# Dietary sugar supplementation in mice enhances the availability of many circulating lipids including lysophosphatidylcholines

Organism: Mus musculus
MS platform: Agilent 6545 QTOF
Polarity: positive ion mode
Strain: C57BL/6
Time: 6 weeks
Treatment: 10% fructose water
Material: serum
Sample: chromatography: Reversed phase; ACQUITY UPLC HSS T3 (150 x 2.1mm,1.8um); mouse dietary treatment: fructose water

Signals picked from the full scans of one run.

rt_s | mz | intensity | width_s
1221 | 625.5 | 9.0e2 | 6
1223 | 1079.9 | 8.3e2 | 4
1223 | 688.6 | 6.7e2 | 8
1223 | 769.6 | 4.6e2 | 5
1224 | 656.5 | 4.3e2 | 3
1224 | 221.1 | 3.9e2 | 3
1225 | 662.6 | 3.9e2 | 5
1225 | 850.7 | 3.7e2 | 4
1225 | 656.6 | 6.1e2 | 4
1225 | 666.6 | 5.3e2 | 8
1226 | 816.7 | 7.9e2 | 7
1226 | 760.6 | 5.8e2 | 5
1226 | 654.6 | 4.7e2 | 5
1226 | 589.5 | 3.5e2 | 4
1227 | 771.6 | 5.9e2 | 8
1227 | 680.7 | 1.9e3 | 6
1227 | 593.6 | 1.1e3 | 6
1227 | 484.4 | 4.5e2 | 50
1227 | 782.6 | 3.4e2 | 4
1228 | 615.6 | 1.0e3 | 6
1228 | 815.7 | 1.2e3 | 8
1228 | 694.7 | 1.0e3 | 5
1228 | 837.7 | 6.2e2 | 8
1228 | 761.6 | 3.7e2 | 6
1230 | 802.6 | 3.5e2 | 2
1230 | 617.5 | 6.2e2 | 6
1231 | 892.5 | 4.0e2 | 11
1232 | 624.5 | 3.8e2 | 2
1233 | 719.6 | 3.9e2 | 6
1235 | 666.6 | 7.2e2 | 5
1235 | 473.4 | 5.4e2 | 3
1236 | 671.5 | 1.8e3 | 5
1236 | 687.5 | 4.6e2 | 5
1238 | 836.7 | 1.8e3 | 3
1238 | 614.6 | 5.1e2 | 4
1238 | 716.4 | 3.7e2 | 16
1239 | 658.6 | 8.5e2 | 5
1239 | 593.5 | 8.4e2 | 5
1239 | 899.8 | 5.4e2 | 6
1239 | 588.5 | 5.0e2 | 5
1239 | 619.5 | 1.6e3 | 6
1239 | 794.7 | 6.9e2 | 5
1239 | 579.5 | 5.8e2 | 7
1239 | 902.7 | 5.0e2 | 5
1239 | 672.6 | 4.6e2 | 4
1239 | 429.4 | 4.0e2 | 7
1240 | 850.7 | 6.6e2 | 5
1240 | 837.7 | 5.2e2 | 5
1240 | 704.5 | 4.0e2 | 63
1240 | 892.6 | 5.1e2 | 8
1240 | 594.5 | 4.4e2 | 3
1241 | 802.6 | 9.4e2 | 6
1241 | 824.6 | 5.4e2 | 4
1241 | 748.5 | 3.9e2 | 19
1242 | 816.7 | 3.8e2 | 6
1243 | 640.6 | 4.5e2 | 4
1243 | 645.5 | 1.0e3 | 4
1245 | 627.5 | 3.8e2 | 4
1246 | 744.5 | 3.8e2 | 12
1246 | 760.2 | 2.1e3 | 5
1246 | 725.5 | 5.1e2 | 9
1247 | 722.6 | 7.1e2 | 3
1248 | 792.7 | 1.1e3 | 2
1248 | 672.6 | 9.7e2 | 2
1248 | 744.6 | 5.2e2 | 5
1249 | 686.6 | 9.9e2 | 6
1249 | 737.7 | 7.1e2 | 6
1249 | 676.6 | 3.9e2 | 4
1250 | 749.7 | 2.1e3 | 4
1250 | 1318.2 | 4.4e2 | 3
1250 | 727.6 | 2.5e3 | 5
1250 | 692.7 | 6.2e2 | 5
1250 | 654.6 | 4.8e2 | 6
1251 | 687.6 | 6.3e2 | 11
1251 | 792.7 | 1.6e3 | 7
1251 | 722.6 | 9.5e2 | 6
1251 | 723.6 | 6.4e2 | 10
1251 | 806.7 | 5.9e2 | 7
1251 | 738.6 | 4.5e2 | 5
1251 | 605.6 | 4.2e2 | 5
1251 | 892.5 | 3.4e2 | 14
1252 | 644.6 | 2.6e3 | 6
1252 | 622.6 | 2.1e3 | 5
1252 | 728.6 | 1.7e3 | 9
1252 | 709.7 | 1.1e3 | 6
1252 | 369.4 | 2.3e3 | 14
1253 | 604.6 | 8.2e2 | 6
1253 | 716.4 | 4.1e2 | 11
1254 | 743.6 | 9.5e2 | 13
1254 | 295.2 | 4.2e2 | 6
1255 | 698.6 | 2.1e3 | 10
1255 | 744.6 | 6.8e2 | 3
1255 | 529.5 | 3.7e2 | 3
1256 | 704.6 | 1.5e3 | 11
1256 | 782.7 | 8.5e2 | 11
1257 | 768.7 | 2.2e3 | 9
1257 | 663.6 | 7.0e2 | 10
1257 | 783.7 | 4.7e2 | 9
1258 | 705.6 | 4.7e2 | 10
1259 | 719.5 | 5.1e2 | 11
